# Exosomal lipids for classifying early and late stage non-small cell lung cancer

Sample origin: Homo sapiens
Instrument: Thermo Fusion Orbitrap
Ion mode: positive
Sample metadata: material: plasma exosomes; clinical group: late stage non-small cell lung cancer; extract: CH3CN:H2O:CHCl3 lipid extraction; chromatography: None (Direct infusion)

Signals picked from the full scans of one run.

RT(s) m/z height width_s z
429 789.619 2.1e5 91 -
429 904.829 1.1e5 97 -
429 1325.266 1.1e5 323 -
429 739.650 9.9e4 221 -
429 609.389 9.1e4 140 -
429 428.230 8.5e4 312 -
429 852.793 8.4e4 156 -
429 291.195 8.3e4 48 -
429 854.584 8.1e4 118 -
429 767.578 7.8e4 27 -
429 845.742 7.6e4 54 -
429 799.669 7.2e4 48 -
429 538.431 6.8e4 65 -
429 303.193 6.8e4 91 -
434 359.204 8.5e4 129 -
434 879.820 7.4e4 205 -
440 199.169 8.7e4 145 -
440 195.138 7.7e4 70 -
445 338.342 1.4e7 32 -
445 582.458 9.7e4 167 -
445 740.552 9.3e4 135 -
445 606.546 9.1e4 151 -
445 267.195 8.2e4 113 -
445 814.632 7.8e4 59 -
445 1196.825 7.7e4 188 -
445 696.438 7.5e4 75 -
445 746.606 6.8e4 65 -
445 210.185 6.8e4 75 -
445 1330.221 6.1e4 54 -
451 874.786 1.8e6 296 -
451 778.590 3.0e5 140 1
451 789.619 1.9e5 43 -
451 652.412 1.6e5 124 -
451 626.484 9.6e4 118 -
451 736.433 9.5e4 178 -
451 432.368 8.5e4 129 -
451 473.279 8.5e4 140 -
451 503.377 8.2e4 65 -
451 444.368 7.6e4 221 -
451 258.170 6.7e4 54 -
451 285.170 6.4e4 43 -
456 792.605 3.6e5 183 -
456 257.247 7.6e4 86 -
456 744.510 7.3e4 86 -
456 1017.968 7.1e4 75 -
461 338.342 1.4e7 86 1
461 764.574 9.3e5 140 1
461 750.559 5.5e5 113 1
461 606.370 9.8e4 108 -
461 649.384 9.5e4 167 -
461 845.742 8.7e4 32 -
461 188.128 8.2e4 156 -
461 540.330 8.1e4 54 -
461 551.381 7.7e4 318 -
461 462.358 7.6e4 301 -
461 688.603 6.8e4 205 -
461 333.204 6.6e4 81 -
467 331.224 9.2e4 151 -
467 251.164 8.4e4 183 -
467 905.836 7.0e4 221 -
472 881.757 2.4e5 38 -
472 821.742 1.1e5 253 -
472 693.638 9.1e4 38 -
472 649.466 8.8e4 135 -
472 311.314 8.7e4 301 -
472 688.551 8.6e4 253 -
472 322.319 7.8e4 38 -
472 538.539 7.6e4 81 -
472 275.162 7.2e4 48 -
472 392.288 6.9e4 27 -
472 862.786 6.6e4 32 -
472 295.263 6.3e4 156 -
477 730.538 8.9e4 140 -
477 237.185 8.3e4 151 -
477 605.067 7.8e4 75 -
477 410.346 7.3e4 65 -
477 569.454 7.0e4 75 -
477 689.694 7.0e4 124 -
477 425.215 6.8e4 38 -
477 295.190 6.4e4 65 -
483 810.601 1.4e6 81 -
483 808.585 6.0e5 371 -
483 900.801 4.3e5 70 -
483 744.554 7.4e4 91 -
483 191.107 6.9e4 54 -
483 888.801 6.1e4 43 -
488 848.770 7.1e5 48 -
488 907.772 7.8e4 75 -
488 382.315 7.6e4 86 -
488 806.621 7.3e4 81 -
488 298.274 6.9e4 86 -
488 282.191 6.8e4 43 -
488 682.640 6.6e4 48 -
488 427.378 6.2e4 59 -
499 1023.773 6.3e4 32 -
510 538.431 5.6e4 70 -
515 193.159 7.6e4 97 -
520 237.148 7.7e4 75 -
520 163.112 7.6e4 54 -
520 465.143 6.5e4 27 -
